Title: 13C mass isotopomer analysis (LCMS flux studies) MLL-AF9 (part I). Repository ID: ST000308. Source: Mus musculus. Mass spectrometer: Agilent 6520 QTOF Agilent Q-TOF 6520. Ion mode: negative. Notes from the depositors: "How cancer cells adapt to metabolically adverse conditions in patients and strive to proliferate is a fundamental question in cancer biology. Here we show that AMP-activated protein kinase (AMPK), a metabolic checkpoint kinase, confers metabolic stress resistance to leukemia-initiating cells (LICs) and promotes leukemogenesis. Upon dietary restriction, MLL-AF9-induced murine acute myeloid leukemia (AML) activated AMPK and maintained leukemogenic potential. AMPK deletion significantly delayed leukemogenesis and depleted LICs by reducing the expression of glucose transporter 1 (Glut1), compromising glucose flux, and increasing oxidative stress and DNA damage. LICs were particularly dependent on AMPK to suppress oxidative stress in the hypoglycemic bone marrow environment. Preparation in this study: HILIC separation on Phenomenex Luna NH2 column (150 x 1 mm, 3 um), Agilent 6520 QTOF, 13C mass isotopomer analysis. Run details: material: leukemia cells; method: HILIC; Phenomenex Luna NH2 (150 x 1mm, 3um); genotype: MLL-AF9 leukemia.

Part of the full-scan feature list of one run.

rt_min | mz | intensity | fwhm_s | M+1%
13.98 | 336.897 | 6.7e3 | 53 | -
14.01 | 904.969 | 6.4e3 | 32 | -
14.03 | 903.463 | 1.9e4 | 26 | 96
14.04 | 904.466 | 1.2e4 | 28 | -
14.11 | 258.920 | 2.7e4 | 69 | -
14.11 | 330.918 | 8.8e3 | 68 | 32
14.16 | 441.131 | 2.2e4 | 73 | -
14.21 | 445.052 | 6.0e4 | 7 | 15
14.24 | 289.114 | 4.0e4 | 8 | 15
14.24 | 249.050 | 1.5e4 | 16 | -
14.29 | 258.037 | 7.5e3 | 7 | -
14.31 | 218.034 | 1.0e4 | 15 | 8
14.34 | 168.042 | 3.7e4 | 15 | 7
14.34 | 247.040 | 1.0e4 | 73 | -
14.34 | 443.129 | 9.8e3 | 73 | -
14.44 | 467.277 | 1.1e4 | 9 | -
14.46 | 409.235 | 1.6e4 | 7 | 22
14.46 | 431.227 | 9.3e3 | 7 | 25
14.49 | 395.256 | 2.0e4 | 8 | 23
14.49 | 491.727 | 6.4e3 | 8 | 53
14.51 | 824.380 | 1.3e5 | 7 | 41
14.51 | 984.465 | 1.1e4 | 8 | 57
14.53 | 854.390 | 1.3e4 | 8 | 42
14.53 | 379.999 | 1.1e4 | 17 | 15
14.54 | 306.076 | 1.6e6 | 14 | 13
14.54 | 328.057 | 3.9e4 | 16 | 16
14.54 | 143.045 | 1.7e4 | 15 | 9
14.54 | 651.108 | 1.3e4 | 11 | 24
14.54 | 288.065 | 9.8e3 | 14 | 21
14.56 | 272.088 | 6.9e4 | 15 | 12
14.56 | 128.035 | 1.4e4 | 16 | 8
14.56 | 635.143 | 1.3e4 | 10 | 29
14.56 | 228.098 | 1.1e4 | 15 | -
14.56 | 254.078 | 1.0e4 | 15 | -
14.56 | 260.087 | 7.5e3 | 19 | -
14.56 | 344.031 | 6.8e3 | 15 | -
14.58 | 160.006 | 6.4e3 | 15 | -
14.61 | 140.012 | 1.4e4 | 16 | -
14.69 | 274.086 | 7.2e3 | 17 | -
14.71 | 479.164 | 8.6e3 | 7 | 26
14.73 | 353.047 | 5.4e4 | 8 | 39
14.74 | 454.109 | 7.8e4 | 11 | 24
14.74 | 318.075 | 2.5e4 | 19 | -
14.74 | 376.133 | 7.4e3 | 14 | 21
14.74 | 996.011 | 7.2e3 | 4 | 23
14.76 | 259.127 | 9.8e3 | 8 | -
14.81 | 245.113 | 1.8e4 | 11 | 17
14.83 | 248.970 | 1.9e4 | 15 | -
14.83 | 229.133 | 1.7e4 | 8 | 17
14.84 | 293.113 | 8.2e3 | 7 | -
14.88 | 231.097 | 1.0e4 | 7 | -
14.89 | 217.083 | 9.2e3 | 7 | -
14.89 | 171.041 | 7.0e3 | 8 | -
14.91 | 203.067 | 8.8e3 | 7 | -
14.94 | 257.077 | 2.5e4 | 7 | 14
14.94 | 308.075 | 1.1e4 | 9 | -
14.94 | 247.089 | 8.0e3 | 6 | -
14.98 | 243.062 | 1.8e4 | 8 | 13
14.99 | 188.055 | 6.8e4 | 7 | 13
14.99 | 231.061 | 2.1e4 | 6 | -
14.99 | 261.072 | 1.5e4 | 7 | 13
14.99 | 144.065 | 7.7e3 | 7 | -
14.99 | 233.076 | 7.7e3 | 10 | -
15.01 | 218.065 | 1.8e5 | 7 | 10
15.03 | 187.095 | 1.4e4 | 7 | -
15.03 | 128.034 | 1.3e4 | 9 | -
15.04 | 174.039 | 9.2e4 | 6 | 11
15.04 | 130.049 | 2.1e4 | 6 | -
15.06 | 161.044 | 2.5e4 | 6 | -
15.06 | 204.047 | 1.2e4 | 6 | -
15.09 | 147.029 | 1.7e5 | 6 | 5
15.09 | 129.018 | 5.6e4 | 6 | -
15.09 | 251.002 | 1.0e4 | 7 | 15
15.09 | 112.040 | 8.8e3 | 6 | -
15.14 | 289.037 | 1.5e4 | 4 | -
15.16 | 117.018 | 3.0e4 | 9 | 6
15.23 | 133.013 | 5.7e5 | 13 | 4
15.23 | 115.003 | 1.7e5 | 13 | 5
15.23 | 275.020 | 1.5e5 | 8 | 10
15.23 | 308.990 | 4.0e4 | 8 | 14
15.23 | 274.023 | 3.4e4 | 9 | -
15.23 | 71.013 | 3.3e4 | 12 | 4
15.23 | 386.967 | 7.9e3 | 8 | 19
15.24 | 613.138 | 3.4e4 | 9 | 26
15.24 | 241.143 | 6.4e3 | 12 | -
15.33 | 236.987 | 3.0e4 | 18 | 12
15.38 | 129.019 | 4.1e4 | 10 | 6
15.38 | 85.030 | 1.2e4 | 11 | 8
15.41 | 258.921 | 1.3e4 | 11 | 20
15.44 | 378.097 | 1.5e4 | 11 | 20
15.46 | 628.055 | 2.1e4 | 8 | 21
15.46 | 302.532 | 7.7e3 | 8 | -
15.48 | 606.074 | 5.8e5 | 8 | 19
15.48 | 563.067 | 6.3e3 | 9 | 26
15.49 | 784.149 | 9.8e3 | 8 | 34
15.53 | 565.047 | 2.7e5 | 7 | 17
15.53 | 535.036 | 1.2e4 | 8 | 21
15.53 | 587.027 | 8.3e3 | 8 | -
15.53 | 343.018 | 6.6e3 | 6 | -
15.54 | 171.005 | 9.2e4 | 8 | 4
